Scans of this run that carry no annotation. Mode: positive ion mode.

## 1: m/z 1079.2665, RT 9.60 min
peak_mz | Abundance (%)
:--- | :---
299.0588 | 6.0
355.0602 | 7.0
356.0748 | 4.6
357.0674 | 4.0
358.0534 | 4.4
373.0768 | 4.0
639.0900 | 4.0
1077.0637 | 7.5
1077.2656 | 91.6
1079.2681 | 100.0

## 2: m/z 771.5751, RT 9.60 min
peak_mz | Abundance (%)
:--- | :---
147.9996 | 4.5
184.0482 | 5.9
484.2558 | 7.6
502.2544 | 5.3
639.4600 | 4.4
639.4971 | 5.8
649.4439 | 8.6
650.4596 | 4.6
769.1385 | 14.0
771.5687 | 100.0

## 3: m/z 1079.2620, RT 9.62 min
peak_mz | Abundance (%)
:--- | :---
223.0661 | 4.1
299.0803 | 4.3
356.0610 | 4.7
357.0692 | 5.3
373.1049 | 5.1
1076.9688 | 6.1
1077.0323 | 4.6
1077.2532 | 100.0
1079.2621 | 99.4

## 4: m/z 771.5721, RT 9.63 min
peak_mz | Abundance (%)
:--- | :---
226.9536 | 3.9
395.2532 | 4.0
413.2613 | 9.0
414.2693 | 3.9
502.2647 | 5.3
637.4872 | 3.9
639.4910 | 4.4
769.5294 | 5.7
769.5693 | 5.2
771.5754 | 100.0

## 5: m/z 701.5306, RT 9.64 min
peak_mz | Abundance (%)
:--- | :---
121.1063 | 5.2
137.1243 | 3.8
162.0501 | 4.2
223.0647 | 4.2
226.9529 | 6.4
628.1393 | 4.2
645.3572 | 3.8
646.3649 | 4.5
699.5287 | 5.4
701.5273 | 100.0

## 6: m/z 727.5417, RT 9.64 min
peak_mz | Abundance (%)
:--- | :---
377.2589 | 3.5
462.2612 | 3.5
580.5567 | 3.1
685.4404 | 6.3
686.4325 | 3.9
725.5463 | 6.1
727.5443 | 100.0

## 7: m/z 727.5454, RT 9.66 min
peak_mz | Abundance (%)
:--- | :---
270.9667 | 1.8
339.2952 | 1.8
434.2245 | 1.9
659.5293 | 2.9
685.4249 | 3.5
686.3868 | 1.8
696.9120 | 1.9
725.5541 | 4.7
727.5424 | 100.0

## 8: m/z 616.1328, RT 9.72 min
peak_mz | Abundance (%)
:--- | :---
239.0945 | 17.5
240.0898 | 14.2
286.9941 | 20.1
300.0579 | 16.9
357.0612 | 14.7
358.0641 | 17.3
613.4800 | 35.3
614.4688 | 22.4
614.5095 | 22.8
616.1414 | 100.0

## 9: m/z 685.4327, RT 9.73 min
peak_mz | Abundance (%)
:--- | :---
683.5188 | 8.5
685.4323 | 100.0

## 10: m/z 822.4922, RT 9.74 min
peak_mz | Abundance (%)
:--- | :---
542.2399 | 29.4
543.2493 | 10.1
544.2766 | 6.4
685.2327 | 5.0
685.2704 | 6.0
685.3340 | 12.3
685.4355 | 100.0
686.4365 | 50.4
687.4382 | 6.9
822.4910 | 66.9

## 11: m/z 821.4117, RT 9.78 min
peak_mz | Abundance (%)
:--- | :---
542.2560 | 5.7
685.4336 | 100.0
686.4387 | 53.8
687.4408 | 12.0

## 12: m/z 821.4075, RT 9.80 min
peak_mz | Abundance (%)
:--- | :---
542.2488 | 5.5
685.4302 | 100.0
686.4305 | 43.6
687.4321 | 11.8

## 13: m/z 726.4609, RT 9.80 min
peak_mz | Abundance (%)
:--- | :---
685.4318 | 100.0
686.4358 | 43.4
687.4382 | 10.1

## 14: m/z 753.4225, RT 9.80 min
peak_mz | Abundance (%)
:--- | :---
615.4955 | 4.8
685.4321 | 100.0
686.4379 | 39.9
687.4405 | 12.3

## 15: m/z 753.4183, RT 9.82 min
peak_mz | Abundance (%)
:--- | :---
495.2654 | 4.1
607.3932 | 4.4
615.4968 | 12.3
616.4910 | 6.2
685.4350 | 100.0
686.4313 | 47.4
687.4399 | 18.4

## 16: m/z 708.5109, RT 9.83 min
peak_mz | Abundance (%)
:--- | :---
439.2049 | 22.5
495.2597 | 100.0
496.2725 | 28.0
551.3287 | 76.4
552.3301 | 30.8
607.3917 | 75.1
608.3922 | 36.4
641.5142 | 20.4
663.4553 | 35.4
664.4543 | 16.5

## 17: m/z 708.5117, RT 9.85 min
peak_mz | Abundance (%)
:--- | :---
439.1879 | 25.7
495.2599 | 76.3
496.2708 | 38.2
551.3244 | 100.0
552.3334 | 43.9
607.3937 | 54.0
608.3882 | 32.3
641.5070 | 66.6
642.5150 | 33.6
663.4563 | 40.0

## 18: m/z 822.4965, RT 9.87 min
peak_mz | Abundance (%)
:--- | :---
226.9505 | 6.4
542.1679 | 6.5
542.2449 | 36.1
543.2459 | 11.0
544.2464 | 8.8
685.4368 | 100.0
686.4424 | 43.3
687.4361 | 10.0
688.4432 | 5.0
822.4913 | 85.6

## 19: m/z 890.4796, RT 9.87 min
peak_mz | Abundance (%)
:--- | :---
158.9646 | 38.6
226.9488 | 33.6
230.2447 | 10.3
542.2570 | 16.8
685.4192 | 22.6
686.4248 | 11.3
822.4988 | 100.0
823.3754 | 10.8
823.4999 | 54.3
824.4971 | 12.0

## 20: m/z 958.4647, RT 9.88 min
peak_mz | Abundance (%)
:--- | :---
158.9628 | 14.3
226.9521 | 100.0
294.9399 | 10.6
299.1345 | 9.5
299.1859 | 34.9
685.4286 | 11.6
686.4438 | 9.2
822.4915 | 88.6
823.4948 | 45.0
824.5042 | 14.3

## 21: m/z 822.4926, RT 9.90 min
peak_mz | Abundance (%)
:--- | :---
158.9573 | 7.6
540.2355 | 5.1
542.2559 | 49.0
543.2488 | 13.8
685.4357 | 75.6
686.3633 | 7.3
686.4377 | 40.3
687.3681 | 4.5
687.4488 | 12.8
822.4897 | 100.0

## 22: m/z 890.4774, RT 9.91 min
peak_mz | Abundance (%)
:--- | :---
158.9638 | 28.4
226.9499 | 34.4
542.2230 | 5.2
685.4263 | 18.0
822.3956 | 14.6
822.4939 | 100.0
823.2386 | 8.4
823.4177 | 10.6
823.4980 | 50.9
824.4991 | 16.6

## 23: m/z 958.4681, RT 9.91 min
peak_mz | Abundance (%)
:--- | :---
158.9646 | 32.2
226.9534 | 100.0
299.1786 | 46.1
685.4416 | 16.0
686.4182 | 12.4
686.4484 | 10.3
822.3880 | 16.7
822.4896 | 90.1
823.4973 | 50.8
824.5080 | 19.4

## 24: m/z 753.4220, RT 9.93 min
peak_mz | Abundance (%)
:--- | :---
216.9230 | 12.4
551.3207 | 9.4
615.4371 | 6.6
615.5001 | 17.2
616.5087 | 11.3
685.3167 | 14.1
685.4379 | 100.0
686.4146 | 37.4
687.4044 | 7.7
751.4767 | 7.8

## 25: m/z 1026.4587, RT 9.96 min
peak_mz | Abundance (%)
:--- | :---
158.9661 | 20.1
226.9506 | 63.4
362.9280 | 8.6
365.1266 | 16.7
685.4430 | 11.2
686.4420 | 14.3
822.4952 | 100.0
823.4916 | 27.0
824.4529 | 9.5
824.5102 | 9.1

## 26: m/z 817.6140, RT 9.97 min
peak_mz | Abundance (%)
:--- | :---
135.0066 | 8.6
153.1364 | 18.1
154.1349 | 9.8
158.1891 | 9.2
216.9236 | 9.4
226.9483 | 27.6
542.2536 | 23.0
616.4940 | 8.5
685.4282 | 64.1
817.6172 | 100.0

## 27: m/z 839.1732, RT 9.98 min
peak_mz | Abundance (%)
:--- | :---
158.9628 | 8.3
223.0613 | 9.1
226.9192 | 7.9
226.9505 | 65.8
299.0607 | 12.2
356.0754 | 12.8
362.9262 | 15.8
430.9080 | 10.7
837.1904 | 8.0
839.1783 | 100.0

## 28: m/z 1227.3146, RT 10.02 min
peak_mz | Abundance (%)
:--- | :---
226.9525 | 9.6
239.0943 | 7.3
299.0554 | 7.3
355.0761 | 8.6
356.0686 | 10.0
357.0668 | 11.2
430.9172 | 10.6
822.4975 | 13.6
1225.3146 | 77.6
1227.3073 | 100.0

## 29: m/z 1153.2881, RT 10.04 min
peak_mz | Abundance (%)
:--- | :---
226.9510 | 5.1
355.0619 | 4.5
356.0675 | 4.8
357.0701 | 4.7
359.0295 | 4.4
822.5013 | 5.0
1151.0323 | 4.1
1151.1165 | 8.5
1151.2858 | 92.2
1153.2876 | 100.0

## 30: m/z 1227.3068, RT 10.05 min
peak_mz | Abundance (%)
:--- | :---
357.0680 | 12.1
371.0852 | 11.0
430.8872 | 11.3
542.1193 | 14.7
543.1053 | 14.7
822.4759 | 12.5
822.5082 | 13.5
1155.2675 | 14.9
1225.3013 | 96.9
1227.3037 | 100.0

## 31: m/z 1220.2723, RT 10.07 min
peak_mz | Abundance (%)
:--- | :---
355.0659 | 43.9
371.0976 | 28.4
467.0945 | 45.0
541.1169 | 100.0
542.1157 | 55.2
543.1146 | 32.2
655.1320 | 37.5
1151.2821 | 31.6
1152.2700 | 27.8
1153.2792 | 42.1

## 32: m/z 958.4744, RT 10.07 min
peak_mz | Abundance (%)
:--- | :---
158.9715 | 16.3
226.9475 | 24.5
299.1616 | 10.9
299.1825 | 16.4
822.4933 | 100.0
822.6458 | 12.8
823.4391 | 15.6
823.5026 | 45.5
823.6536 | 9.9
824.5014 | 16.3

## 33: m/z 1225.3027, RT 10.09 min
peak_mz | Abundance (%)
:--- | :---
355.0697 | 38.2
371.1000 | 38.4
467.1016 | 41.9
541.1212 | 50.9
542.1158 | 53.4
543.1129 | 63.8
1153.2991 | 39.6
1154.2885 | 43.4
1155.2872 | 62.7
1225.3020 | 100.0

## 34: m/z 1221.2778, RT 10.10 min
peak_mz | Abundance (%)
:--- | :---
467.1032 | 38.1
541.1206 | 100.0
542.1215 | 66.9
543.1160 | 52.7
615.1406 | 38.2
655.1301 | 41.8
1151.2924 | 40.0
1152.2828 | 37.7
1153.2620 | 34.8
1153.3007 | 34.4

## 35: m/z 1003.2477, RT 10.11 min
peak_mz | Abundance (%)
:--- | :---
223.0657 | 4.8
226.9508 | 4.7
299.0612 | 4.7
355.0684 | 14.5
356.0722 | 5.7
357.0720 | 5.5
359.0366 | 5.2
371.1031 | 6.0
429.0967 | 4.3
1003.2498 | 100.0

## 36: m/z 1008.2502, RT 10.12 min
peak_mz | Abundance (%)
:--- | :---
1004.2545 | 62.5
1005.1082 | 10.5
1005.2479 | 100.0
1006.0698 | 6.5
1006.2477 | 80.0
1008.2552 | 19.0

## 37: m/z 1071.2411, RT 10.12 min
peak_mz | Abundance (%)
:--- | :---
433.0723 | 27.0
467.1031 | 41.1
507.0865 | 31.7
541.1254 | 100.0
542.1191 | 55.5
543.1127 | 34.2
615.1437 | 37.1
1003.2427 | 52.0
1004.2422 | 31.0
1005.2518 | 35.1

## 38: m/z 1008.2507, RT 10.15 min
peak_mz | Abundance (%)
:--- | :---
226.9543 | 7.6
362.9193 | 4.6
1003.2407 | 5.8
1004.1153 | 6.6
1004.2497 | 62.4
1005.0463 | 5.5
1005.2472 | 100.0
1006.0784 | 4.0
1006.2502 | 70.3
1008.2579 | 18.9

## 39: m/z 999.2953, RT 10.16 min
peak_mz | Abundance (%)
:--- | :---
226.9516 | 100.0
299.0564 | 47.1
355.0441 | 24.7
355.0703 | 36.2
356.0712 | 17.3
359.0295 | 24.9
362.9331 | 19.0
371.1056 | 50.0
373.0808 | 25.9
429.0833 | 28.6

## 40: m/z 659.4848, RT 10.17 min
peak_mz | Abundance (%)
:--- | :---
158.9691 | 7.2
216.9187 | 6.0
226.9565 | 5.7
591.3534 | 6.9
591.4940 | 100.0
592.4157 | 8.6
592.4575 | 12.4
592.5007 | 43.9
593.4749 | 8.2
659.4928 | 6.8

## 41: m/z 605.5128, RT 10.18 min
peak_mz | Abundance (%)
:--- | :---
149.0129 | 6.3
200.9554 | 19.6
225.0355 | 5.0
226.9463 | 5.5
237.1058 | 6.0
325.2162 | 5.3
602.3547 | 5.1
603.5106 | 8.6
603.5695 | 8.8
605.5060 | 100.0

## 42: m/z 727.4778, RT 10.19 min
peak_mz | Abundance (%)
:--- | :---
216.9165 | 4.0
591.4913 | 50.5
592.4978 | 24.5
593.5108 | 5.8
685.2462 | 4.4
685.3027 | 7.2
685.4338 | 100.0
686.2876 | 5.0
686.4379 | 44.3
687.4468 | 15.6

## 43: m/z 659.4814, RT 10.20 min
peak_mz | Abundance (%)
:--- | :---
198.0169 | 4.4
216.9159 | 6.1
226.9482 | 13.9
301.2057 | 7.9
591.3513 | 5.4
591.3971 | 10.3
591.4961 | 100.0
592.4968 | 46.5
593.5098 | 6.2
657.5427 | 9.7

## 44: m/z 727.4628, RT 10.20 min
peak_mz | Abundance (%)
:--- | :---
591.4941 | 32.3
592.4976 | 11.7
593.5080 | 5.4
685.4318 | 100.0
686.4378 | 42.0
687.4161 | 6.0
727.4576 | 8.2

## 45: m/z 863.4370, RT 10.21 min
peak_mz | Abundance (%)
:--- | :---
158.9615 | 44.8
160.9652 | 8.2
216.9239 | 16.4
226.9087 | 10.3
226.9484 | 100.0
227.9518 | 6.5
270.9647 | 6.7
294.9437 | 13.1
320.8655 | 6.3
796.4641 | 5.6

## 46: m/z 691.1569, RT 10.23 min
peak_mz | Abundance (%)
:--- | :---
200.9534 | 5.0
216.9217 | 8.6
226.9523 | 10.2
361.0227 | 9.9
687.4377 | 7.0
687.5541 | 4.0
688.4418 | 4.1
689.1560 | 100.0
691.1528 | 45.4

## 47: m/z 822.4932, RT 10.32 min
peak_mz | Abundance (%)
:--- | :---
158.9632 | 21.8
216.9156 | 7.9
226.9522 | 25.3
540.2455 | 5.7
542.2458 | 37.2
543.2365 | 12.0
617.5206 | 9.8
618.5262 | 6.4
685.4549 | 8.3
822.4888 | 100.0

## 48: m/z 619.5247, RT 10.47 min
peak_mz | Abundance (%)
:--- | :---
200.9529 | 10.7
333.9416 | 10.3
413.9734 | 15.9
455.9821 | 16.7
475.9770 | 12.3
477.9887 | 19.2
539.9753 | 25.0
540.0073 | 38.5
558.0131 | 10.7
619.5236 | 100.0

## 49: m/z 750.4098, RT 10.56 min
peak_mz | Abundance (%)
:--- | :---
135.0000 | 7.8
158.9620 | 7.3
226.9539 | 12.9
270.9724 | 10.5
709.2589 | 4.9
709.3815 | 100.0
710.3869 | 46.2
711.3773 | 50.2
712.3772 | 13.3
750.4101 | 7.0

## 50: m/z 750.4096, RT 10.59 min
peak_mz | Abundance (%)
:--- | :---
135.0009 | 11.8
216.9173 | 6.8
226.9511 | 33.0
271.9768 | 7.6
709.2528 | 7.8
709.3804 | 100.0
710.3872 | 31.2
711.3747 | 51.8
712.3679 | 12.9
713.3760 | 7.0

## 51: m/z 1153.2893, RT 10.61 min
peak_mz | Abundance (%)
:--- | :---
226.9484 | 9.7
299.0607 | 5.5
355.0734 | 6.0
356.0671 | 7.2
357.0522 | 4.8
429.0908 | 5.0
447.1209 | 5.0
1151.0775 | 5.3
1151.2859 | 84.8
1153.2875 | 100.0

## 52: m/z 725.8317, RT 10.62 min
peak_mz | Abundance (%)
:--- | :---
158.9595 | 12.9
216.9138 | 13.4
226.9557 | 18.9
270.9836 | 9.1
591.4388 | 9.5
592.4678 | 8.4
685.4338 | 100.0
686.4417 | 27.8
687.4412 | 11.7
725.8211 | 7.1

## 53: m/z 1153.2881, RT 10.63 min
peak_mz | Abundance (%)
:--- | :---
226.9504 | 14.0
297.0770 | 4.8
356.0740 | 7.7
357.0493 | 4.5
358.0500 | 3.9
361.0280 | 6.4
371.0949 | 3.4
430.9130 | 3.7
1151.2799 | 72.8
1153.2861 | 100.0

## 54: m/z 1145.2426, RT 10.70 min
peak_mz | Abundance (%)
:--- | :---
541.1185 | 100.0
542.1138 | 53.1
543.1096 | 38.5
581.1171 | 27.4
582.1087 | 21.6
615.1371 | 28.8
616.1451 | 31.6
1077.2629 | 35.2
1078.2598 | 41.3
1079.2557 | 35.4

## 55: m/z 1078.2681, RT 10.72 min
peak_mz | Abundance (%)
:--- | :---
223.0636 | 3.7
226.9495 | 6.1
294.9257 | 3.3
299.0622 | 5.1
300.0612 | 3.2
301.0591 | 3.3
355.0678 | 4.3
356.0657 | 4.3
357.0646 | 4.5
1078.2656 | 100.0

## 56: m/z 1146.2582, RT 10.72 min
peak_mz | Abundance (%)
:--- | :---
467.1042 | 35.9
541.1209 | 100.0
542.1221 | 59.9
543.1017 | 29.5
581.1222 | 22.0
615.1343 | 34.1
1077.2786 | 35.7
1078.2555 | 39.1
1079.2687 | 33.3
1080.2694 | 20.8

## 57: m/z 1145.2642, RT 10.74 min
peak_mz | Abundance (%)
:--- | :---
226.9531 | 35.8
467.1053 | 28.4
541.1166 | 100.0
542.1274 | 54.7
543.1360 | 26.1
581.1111 | 47.3
615.1475 | 49.6
1077.2781 | 37.0
1078.2660 | 35.2
1079.2561 | 26.4

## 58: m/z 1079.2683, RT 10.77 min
peak_mz | Abundance (%)
:--- | :---
226.9527 | 19.7
355.0720 | 8.1
358.0664 | 6.8
362.9149 | 4.5
429.0900 | 4.2
430.9045 | 5.3
807.4962 | 5.3
1077.0620 | 6.5
1077.2632 | 100.0
1079.2686 | 89.4

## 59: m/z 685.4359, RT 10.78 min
peak_mz | Abundance (%)
:--- | :---
218.9217 | 9.4
226.9473 | 10.4
239.0092 | 6.2
301.2050 | 10.1
619.4052 | 5.7
619.5276 | 100.0
620.5301 | 34.4
621.4821 | 6.0
683.4399 | 14.5
685.4348 | 81.4

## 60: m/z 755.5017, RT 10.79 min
peak_mz | Abundance (%)
:--- | :---
158.9666 | 7.5
172.9773 | 5.6
619.3712 | 5.0
619.5191 | 100.0
620.4182 | 5.3
620.4896 | 24.7
620.5398 | 24.3
621.5276 | 10.6
686.6067 | 5.6
753.6279 | 6.2

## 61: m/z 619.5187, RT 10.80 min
peak_mz | Abundance (%)
:--- | :---
254.9314 | 16.9
290.0096 | 23.4
331.9587 | 38.2
393.9207 | 21.5
393.9660 | 18.4
415.9602 | 17.1
455.9865 | 33.8
477.9933 | 27.0
539.9991 | 100.0
617.5555 | 16.2

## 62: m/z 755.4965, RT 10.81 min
peak_mz | Abundance (%)
:--- | :---
158.9621 | 15.9
526.2664 | 6.5
619.3591 | 4.7
619.4697 | 24.9
619.5265 | 100.0
620.4254 | 7.2
620.5219 | 56.8
621.5306 | 9.9
711.3670 | 4.6
753.6309 | 4.4

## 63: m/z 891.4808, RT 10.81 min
peak_mz | Abundance (%)
:--- | :---
158.9615 | 23.7
226.9482 | 100.0
227.9505 | 7.0
294.9388 | 4.3
594.8396 | 5.7
822.4507 | 7.2
822.4929 | 12.8
823.4906 | 5.0

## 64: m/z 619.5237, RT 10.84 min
peak_mz | Abundance (%)
:--- | :---
204.9681 | 41.2
289.9496 | 33.8
336.9297 | 29.8
455.9734 | 55.9
477.9416 | 36.0
477.9812 | 41.6
540.0023 | 98.5
558.0233 | 35.7
598.5873 | 28.3
619.5287 | 100.0

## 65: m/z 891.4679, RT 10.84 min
peak_mz | Abundance (%)
:--- | :---
158.9297 | 5.3
158.9642 | 59.8
226.9077 | 6.9
226.9494 | 100.0
294.9171 | 5.0
620.5027 | 5.0
822.4331 | 4.8
822.4896 | 16.0
823.5065 | 5.6
824.4969 | 6.7

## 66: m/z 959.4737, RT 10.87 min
peak_mz | Abundance (%)
:--- | :---
158.9604 | 25.8
216.9281 | 6.3
226.9501 | 100.0
243.9295 | 7.5
270.9766 | 7.0
294.9479 | 13.3
362.9355 | 11.5
822.4129 | 9.1
822.4848 | 25.6
823.5202 | 7.8

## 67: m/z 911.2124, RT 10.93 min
peak_mz | Abundance (%)
:--- | :---
167.0536 | 15.6
225.0399 | 9.3
226.9505 | 18.2
239.0949 | 21.1
299.0599 | 18.1
355.0613 | 11.3
359.0271 | 10.7
360.0295 | 12.0
429.0879 | 11.8
911.2130 | 100.0

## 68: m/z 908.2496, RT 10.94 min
peak_mz | Abundance (%)
:--- | :---
225.0427 | 35.7
226.9524 | 100.0
239.0919 | 87.0
299.0574 | 75.6
355.0675 | 91.2
356.0600 | 33.6
357.0678 | 34.8
359.0262 | 85.4
360.0279 | 37.2
429.0870 | 67.6

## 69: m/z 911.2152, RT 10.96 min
peak_mz | Abundance (%)
:--- | :---
239.0914 | 9.8
299.0575 | 10.6
355.0688 | 9.7
356.0703 | 8.9
357.0635 | 8.4
359.0276 | 8.0
360.0229 | 6.3
361.0249 | 9.6
429.0866 | 6.8
911.2173 | 100.0

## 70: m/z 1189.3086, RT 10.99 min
peak_mz | Abundance (%)
:--- | :---
467.1037 | 39.8
541.1226 | 100.0
542.1205 | 41.1
543.1166 | 38.9
623.1617 | 63.7
624.1624 | 30.5
1119.3142 | 55.4
1120.3290 | 51.1
1121.3090 | 63.9
1122.3151 | 42.9

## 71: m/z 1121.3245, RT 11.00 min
peak_mz | Abundance (%)
:--- | :---
226.9496 | 14.5
355.0547 | 8.7
355.0762 | 10.0
356.0750 | 12.9
357.0787 | 7.7
359.0302 | 9.9
359.0663 | 8.0
1119.1556 | 14.6
1119.3060 | 85.9
1121.3103 | 100.0

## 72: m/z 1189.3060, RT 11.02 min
peak_mz | Abundance (%)
:--- | :---
541.1201 | 94.6
542.1209 | 50.9
623.1594 | 67.9
624.1592 | 40.7
697.1724 | 37.3
1119.3129 | 87.8
1120.3115 | 100.0
1121.3147 | 69.5
1122.3091 | 67.5
1123.3164 | 44.9

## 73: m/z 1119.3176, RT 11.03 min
peak_mz | Abundance (%)
:--- | :---
167.0565 | 10.9
226.9395 | 16.4
299.0554 | 23.2
355.0688 | 39.7
356.0644 | 19.2
359.0280 | 10.7
373.0967 | 11.5
429.0786 | 9.2
1048.2914 | 9.6
1119.3171 | 100.0

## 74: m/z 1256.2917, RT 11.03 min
peak_mz | Abundance (%)
:--- | :---
1119.3156 | 93.2
1120.1554 | 12.6
1120.3269 | 90.0
1121.0854 | 8.8
1121.1609 | 11.1
1121.3120 | 100.0
1122.3182 | 67.1
1123.2493 | 15.5
1123.3138 | 29.9
1125.3038 | 9.5

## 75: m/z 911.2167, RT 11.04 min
peak_mz | Abundance (%)
:--- | :---
167.0549 | 5.9
225.0420 | 6.2
239.0966 | 10.2
299.0606 | 11.0
300.0632 | 7.0
355.0718 | 8.8
356.0702 | 5.4
359.0200 | 5.4
361.0273 | 5.5
911.2159 | 100.0

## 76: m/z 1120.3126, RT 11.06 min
peak_mz | Abundance (%)
:--- | :---
299.0553 | 21.0
300.0623 | 12.8
355.0675 | 35.2
356.0664 | 24.5
357.0707 | 12.4
371.1078 | 12.7
372.0930 | 14.5
373.1029 | 11.4
430.0976 | 15.2
1120.3169 | 100.0

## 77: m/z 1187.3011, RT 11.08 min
peak_mz | Abundance (%)
:--- | :---
467.1053 | 34.6
541.1184 | 100.0
542.1113 | 50.7
615.1383 | 34.2
623.1592 | 60.3
624.1633 | 47.7
1119.3142 | 89.2
1120.3127 | 70.2
1121.3162 | 91.2
1122.3143 | 46.5

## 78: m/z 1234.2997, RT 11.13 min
peak_mz | Abundance (%)
:--- | :---
541.1218 | 100.0
542.1237 | 57.3
543.1191 | 40.9
615.1428 | 52.8
669.1501 | 57.4
670.1507 | 35.9
1165.3041 | 58.2
1166.3198 | 80.0
1167.2959 | 79.6
1168.3009 | 58.7

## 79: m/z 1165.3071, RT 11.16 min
peak_mz | Abundance (%)
:--- | :---
223.0603 | 20.6
237.0749 | 22.9
299.0604 | 23.9
355.0700 | 61.5
356.0717 | 22.4
357.0625 | 22.4
359.0302 | 19.8
371.1071 | 19.4
373.0869 | 24.3
1165.3124 | 100.0

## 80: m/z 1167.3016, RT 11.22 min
peak_mz | Abundance (%)
:--- | :---
239.0808 | 8.5
241.0862 | 8.9
301.0517 | 11.5
355.0686 | 15.9
357.0715 | 9.6
429.0922 | 10.3
447.1103 | 8.6
1165.0194 | 8.1
1165.3015 | 100.0
1167.2941 | 83.4

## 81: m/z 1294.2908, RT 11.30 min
peak_mz | Abundance (%)
:--- | :---
359.0579 | 24.5
467.0973 | 28.5
541.1220 | 100.0
542.1151 | 57.2
543.1207 | 34.4
615.1448 | 28.5
729.1599 | 31.0
730.1490 | 23.9
1226.3209 | 23.4
1228.3140 | 23.6

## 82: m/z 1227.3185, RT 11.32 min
peak_mz | Abundance (%)
:--- | :---
299.0834 | 4.4
355.0770 | 5.1
356.0742 | 8.3
357.0707 | 5.9
371.1078 | 5.0
373.0984 | 8.3
374.0736 | 5.3
1225.1166 | 4.5
1225.3120 | 78.9
1227.3066 | 100.0

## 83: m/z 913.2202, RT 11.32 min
peak_mz | Abundance (%)
:--- | :---
158.9676 | 9.6
226.9547 | 9.7
239.0931 | 12.7
240.0997 | 10.1
299.0706 | 9.5
355.0791 | 9.1
370.9016 | 8.7
433.0830 | 9.3
911.2152 | 84.9
913.2163 | 100.0

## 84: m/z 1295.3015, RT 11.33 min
peak_mz | Abundance (%)
:--- | :---
467.0948 | 29.6
541.1241 | 100.0
542.1268 | 45.2
543.1175 | 37.5
615.1513 | 23.6
729.1437 | 26.2
1225.2930 | 25.2
1226.3270 | 26.4
1227.3094 | 29.5
1228.3022 | 24.1

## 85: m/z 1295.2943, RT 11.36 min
peak_mz | Abundance (%)
:--- | :---
467.1040 | 26.0
541.1179 | 100.0
542.1198 | 52.5
543.1207 | 27.7
615.1314 | 29.1
729.1449 | 40.4
1225.3163 | 18.3
1226.3125 | 23.7
1227.3013 | 33.5
1228.3038 | 25.0

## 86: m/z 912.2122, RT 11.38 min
peak_mz | Abundance (%)
:--- | :---
158.9665 | 19.2
226.9462 | 26.8
239.0945 | 13.2
241.0900 | 24.1
299.0491 | 18.1
300.0460 | 14.2
355.0685 | 26.6
357.0629 | 21.5
431.0482 | 14.3
912.2142 | 100.0

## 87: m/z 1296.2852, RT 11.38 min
peak_mz | Abundance (%)
:--- | :---
359.0503 | 24.5
467.0972 | 42.5
541.1218 | 100.0
542.1202 | 68.5
543.1144 | 40.8
615.1368 | 34.4
729.1389 | 24.0
1226.2800 | 33.5
1227.2959 | 40.0
1228.3030 | 32.3

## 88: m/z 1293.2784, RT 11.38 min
peak_mz | Abundance (%)
:--- | :---
285.0374 | 20.6
467.1063 | 31.1
541.1169 | 100.0
542.1141 | 44.7
615.1440 | 24.4
729.1470 | 32.5
730.1541 | 26.1
1225.3009 | 24.0
1226.3198 | 25.2
1227.3016 | 32.6

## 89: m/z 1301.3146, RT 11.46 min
peak_mz | Abundance (%)
:--- | :---
356.0688 | 19.8
357.0688 | 12.4
361.0228 | 12.7
371.0868 | 13.7
372.1005 | 15.2
373.0880 | 14.7
374.0812 | 13.5
431.0682 | 13.7
1299.1100 | 15.2
1299.3209 | 100.0

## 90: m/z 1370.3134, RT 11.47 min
peak_mz | Abundance (%)
:--- | :---
359.0545 | 25.2
467.1016 | 22.7
541.1177 | 100.0
542.1239 | 39.5
543.1128 | 36.4
615.1392 | 22.5
804.1705 | 19.3
1300.3264 | 19.3
1301.3447 | 20.0
1302.3186 | 18.6

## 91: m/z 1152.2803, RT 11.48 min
peak_mz | Abundance (%)
:--- | :---
226.9458 | 6.7
355.0700 | 16.6
357.0698 | 6.3
371.0703 | 6.3
371.1059 | 6.4
373.0748 | 9.8
429.0642 | 10.9
429.0955 | 6.4
445.0862 | 7.4
1152.2836 | 100.0

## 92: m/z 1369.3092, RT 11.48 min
peak_mz | Abundance (%)
:--- | :---
359.0544 | 24.0
467.0978 | 28.0
541.1183 | 100.0
542.1168 | 53.6
543.1166 | 29.7
615.1394 | 29.7
803.1638 | 19.3
1300.3295 | 23.1
1301.3184 | 26.0
1302.3180 | 22.9

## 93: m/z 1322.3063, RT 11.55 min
peak_mz | Abundance (%)
:--- | :---
285.0396 | 13.3
359.0543 | 33.0
360.0579 | 15.3
467.1024 | 18.1
541.1179 | 100.0
542.1116 | 40.2
543.1118 | 23.6
544.1230 | 24.2
615.1324 | 13.9
616.1204 | 17.5

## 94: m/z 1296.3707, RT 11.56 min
peak_mz | Abundance (%)
:--- | :---
299.0622 | 46.9
355.0680 | 100.0
356.0725 | 33.5
357.0681 | 21.5
359.0213 | 29.8
371.1014 | 79.8
372.0979 | 32.6
373.0810 | 24.4
429.0872 | 43.5
445.1206 | 22.1

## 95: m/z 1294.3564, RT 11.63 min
peak_mz | Abundance (%)
:--- | :---
299.0573 | 38.2
355.0695 | 100.0
356.0612 | 42.7
359.0264 | 47.9
371.0962 | 75.6
372.1002 | 36.1
429.0895 | 56.5
430.0903 | 25.3
445.1192 | 39.9
446.1248 | 28.7

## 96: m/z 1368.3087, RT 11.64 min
peak_mz | Abundance (%)
:--- | :---
359.0576 | 30.1
467.0971 | 29.3
541.1196 | 100.0
542.1203 | 52.2
543.1167 | 24.1
615.1385 | 31.5
616.1379 | 22.4
1299.3295 | 20.4
1300.3259 | 28.7
1301.3306 | 24.8

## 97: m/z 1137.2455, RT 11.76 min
peak_mz | Abundance (%)
:--- | :---
223.0562 | 14.2
355.0302 | 12.3
356.0696 | 11.5
358.0630 | 18.7
371.0995 | 15.3
373.0944 | 11.8
429.0851 | 15.0
1135.1129 | 16.6
1135.2556 | 98.3
1137.2521 | 100.0

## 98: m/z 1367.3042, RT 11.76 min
peak_mz | Abundance (%)
:--- | :---
359.0477 | 26.1
467.1004 | 23.5
541.1154 | 100.0
542.1129 | 36.2
543.1186 | 33.9
615.1429 | 21.0
616.1434 | 21.5
1299.3232 | 25.1
1300.3268 | 25.9
1301.3209 | 17.4

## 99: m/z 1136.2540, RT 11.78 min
peak_mz | Abundance (%)
:--- | :---
223.0728 | 20.9
299.0707 | 25.4
355.0672 | 34.4
356.0688 | 26.0
357.0675 | 25.4
359.0245 | 28.3
371.1038 | 35.4
372.0992 | 23.6
373.0842 | 19.3
1136.2555 | 100.0

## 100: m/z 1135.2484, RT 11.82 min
peak_mz | Abundance (%)
:--- | :---
299.0540 | 32.7
355.0699 | 56.6
356.0671 | 30.1
357.0564 | 31.1
359.0251 | 25.7
371.0973 | 34.9
372.0982 | 28.5
373.0831 | 34.8
430.0847 | 32.1
1135.2590 | 100.0

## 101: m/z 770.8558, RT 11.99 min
peak_mz | Abundance (%)
:--- | :---
158.9630 | 18.1
162.0462 | 4.6
226.9513 | 100.0
228.9507 | 5.0
294.9254 | 11.0
362.9273 | 24.7
430.9121 | 5.6

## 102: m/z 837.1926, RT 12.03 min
peak_mz | Abundance (%)
:--- | :---
158.9629 | 21.6
226.9519 | 100.0
294.9396 | 8.8
299.0582 | 9.0
300.0693 | 10.9
356.0695 | 9.6
362.9250 | 23.1
430.8866 | 10.5
430.9151 | 12.1
837.2024 | 70.5

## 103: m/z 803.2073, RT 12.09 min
peak_mz | Abundance (%)
:--- | :---
158.9616 | 12.4
226.9513 | 100.0
261.9586 | 7.3
270.9817 | 12.0
294.9210 | 7.4
362.9289 | 26.9
396.9147 | 7.1
430.9086 | 9.3
799.4850 | 8.0
799.7164 | 6.9

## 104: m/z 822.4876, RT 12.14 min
peak_mz | Abundance (%)
:--- | :---
158.9614 | 9.6
226.9499 | 34.6
243.9351 | 9.6
542.1340 | 11.5
542.2526 | 65.1
543.2537 | 26.7
544.2640 | 12.1
754.4371 | 14.3
754.4697 | 16.8
822.4933 | 100.0

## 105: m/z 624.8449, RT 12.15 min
peak_mz | Abundance (%)
:--- | :---
158.9635 | 10.0
200.9514 | 15.3
216.9157 | 6.7
226.9500 | 29.9
456.9977 | 6.0
477.9786 | 9.4
540.0112 | 24.2
541.0083 | 6.5
622.0249 | 100.0
623.0279 | 29.5

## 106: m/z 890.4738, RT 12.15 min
peak_mz | Abundance (%)
:--- | :---
158.9647 | 15.0
226.9476 | 41.2
243.9440 | 17.3
542.2386 | 14.1
754.4496 | 13.9
822.4858 | 100.0
823.4915 | 47.1
824.4471 | 32.9
824.5020 | 57.2
825.5154 | 22.6

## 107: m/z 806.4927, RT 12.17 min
peak_mz | Abundance (%)
:--- | :---
146.9800 | 9.8
148.0038 | 15.3
184.0715 | 36.6
226.9506 | 20.2
524.2438 | 8.4
526.2549 | 93.4
527.2212 | 9.6
527.2641 | 19.4
528.2476 | 11.3
806.4946 | 100.0

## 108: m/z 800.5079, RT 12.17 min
peak_mz | Abundance (%)
:--- | :---
148.0031 | 89.5
226.9495 | 89.7
395.2497 | 41.2
413.2613 | 100.0
484.2456 | 58.6
502.2589 | 38.5
675.4943 | 77.6
676.4981 | 45.7
798.4840 | 58.9
800.5013 | 38.9

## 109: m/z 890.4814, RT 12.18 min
peak_mz | Abundance (%)
:--- | :---
200.9567 | 13.3
226.9508 | 38.2
542.2553 | 26.1
754.4396 | 16.7
754.4825 | 10.2
822.4783 | 100.0
823.4842 | 57.2
824.4431 | 17.6
824.5092 | 45.1
825.5144 | 27.5

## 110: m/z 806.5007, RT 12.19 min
peak_mz | Abundance (%)
:--- | :---
146.9811 | 4.9
148.0051 | 6.2
184.0731 | 18.5
226.9515 | 12.9
413.2670 | 4.7
526.2591 | 93.6
527.2621 | 25.5
528.2444 | 6.0
678.5223 | 4.3
806.5002 | 100.0

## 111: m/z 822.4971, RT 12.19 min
peak_mz | Abundance (%)
:--- | :---
158.9650 | 4.4
226.9540 | 11.9
540.2332 | 4.2
542.2544 | 74.7
543.2503 | 19.8
544.2590 | 4.7
754.4581 | 4.1
755.4200 | 3.5
820.4741 | 8.8
822.4927 | 100.0

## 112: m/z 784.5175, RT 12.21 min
peak_mz | Abundance (%)
:--- | :---
146.9815 | 16.3
148.0027 | 45.8
158.9604 | 9.4
184.0733 | 53.7
226.9518 | 30.7
486.2639 | 100.0
487.2676 | 29.8
504.2794 | 18.7
659.4946 | 8.0
784.5244 | 8.6

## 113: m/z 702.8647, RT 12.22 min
peak_mz | Abundance (%)
:--- | :---
158.9646 | 19.5
226.9512 | 100.0
227.9548 | 4.6
294.9366 | 4.5
362.9253 | 10.2
430.9088 | 5.7

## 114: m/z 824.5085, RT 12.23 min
peak_mz | Abundance (%)
:--- | :---
158.9681 | 3.0
226.9522 | 22.2
352.8952 | 3.9
362.9245 | 4.6
430.9093 | 3.2
542.2533 | 52.4
543.2565 | 11.9
544.2501 | 4.8
822.4735 | 7.3
824.5078 | 100.0

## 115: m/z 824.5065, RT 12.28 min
peak_mz | Abundance (%)
:--- | :---
184.0664 | 5.7
216.9196 | 5.2
226.9483 | 24.5
336.9289 | 6.7
404.9096 | 6.3
542.2552 | 61.7
543.2567 | 16.2
640.5988 | 5.3
822.4638 | 12.4
824.5106 | 100.0

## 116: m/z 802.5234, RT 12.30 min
peak_mz | Abundance (%)
:--- | :---
148.0021 | 58.4
184.0740 | 52.4
395.2501 | 52.2
413.2650 | 100.0
414.2672 | 33.4
484.2568 | 32.6
526.2552 | 28.6
677.5084 | 77.1
678.5062 | 32.5
799.5005 | 26.8

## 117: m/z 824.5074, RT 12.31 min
peak_mz | Abundance (%)
:--- | :---
184.0439 | 9.0
184.0692 | 15.3
226.9512 | 27.6
280.9007 | 10.4
542.1989 | 11.9
542.2557 | 58.1
543.2549 | 25.0
544.2540 | 14.6
822.4828 | 18.0
824.5087 | 100.0

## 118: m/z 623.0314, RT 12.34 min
peak_mz | Abundance (%)
:--- | :---
331.9522 | 18.8
393.9728 | 25.0
413.9765 | 13.8
415.9777 | 19.8
455.9885 | 25.3
475.9953 | 26.1
477.9822 | 36.0
540.0025 | 96.6
558.0159 | 39.6
623.0333 | 100.0

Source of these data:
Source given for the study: animalia
Mass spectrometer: maXis
Preparation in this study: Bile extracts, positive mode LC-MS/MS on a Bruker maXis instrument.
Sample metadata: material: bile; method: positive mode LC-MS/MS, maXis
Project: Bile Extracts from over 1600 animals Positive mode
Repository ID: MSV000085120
